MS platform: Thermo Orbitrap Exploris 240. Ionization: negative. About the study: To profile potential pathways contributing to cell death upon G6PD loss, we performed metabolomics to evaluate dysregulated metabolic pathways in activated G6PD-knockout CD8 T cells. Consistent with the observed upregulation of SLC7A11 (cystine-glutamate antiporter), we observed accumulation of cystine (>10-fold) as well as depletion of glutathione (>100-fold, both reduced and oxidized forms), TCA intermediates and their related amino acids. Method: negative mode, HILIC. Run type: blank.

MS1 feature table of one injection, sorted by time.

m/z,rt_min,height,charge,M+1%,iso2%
262.955,10.23,1.6e4,-,-,-
87.020,10.23,1.2e4,-,-,-
132.868,10.23,1.1e4,-,-,-
261.131,10.23,1.1e4,-,-,-
434.843,10.23,1.0e4,-,-,-
304.861,10.23,1.0e4,-,-,-
452.892,10.23,1.0e4,-,-,-
428.931,10.23,8.6e3,-,-,-
121.031,10.23,8.5e3,-,-,-
364.873,10.23,8.3e3,-,-,-
352.893,10.23,7.1e3,-,-,-
374.291,10.23,6.5e3,-,-,-
299.882,10.23,6.4e3,-,-,-
92.975,10.23,6.3e3,-,-,-
217.010,10.23,6.1e3,-,-,-
468.924,10.23,5.8e3,-,-,-
378.873,10.23,5.8e3,-,-,-
418.865,10.23,5.5e3,-,-,-
316.979,10.23,5.4e3,-,-,-
332.897,10.23,5.0e3,-,-,-
308.883,10.23,4.9e3,-,-,-
296.873,10.23,4.8e3,-,-,-
128.005,10.23,4.3e3,-,-,-
145.979,10.23,4.3e3,-,-,-
240.964,10.25,6.3e4,-,-,-
280.957,10.25,4.7e4,-,-,-
288.887,10.25,4.5e4,-,-,-
256.995,10.25,4.4e4,-,-,-
213.015,10.25,4.1e4,-,-,-
328.879,10.25,4.0e4,-,-,-
314.946,10.25,3.7e4,-,-,-
133.051,10.25,3.4e4,-,-,-
322.967,10.25,3.0e4,-,-,-
202.026,10.25,2.9e4,1,16,-
231.978,10.25,2.6e4,-,-,-
283.028,10.25,2.1e4,-,-,-
370.889,10.25,1.6e4,-,-,-
138.988,10.25,1.4e4,-,-,-
180.958,10.25,1.3e4,-,-,-
500.814,10.25,1.1e4,-,-,-
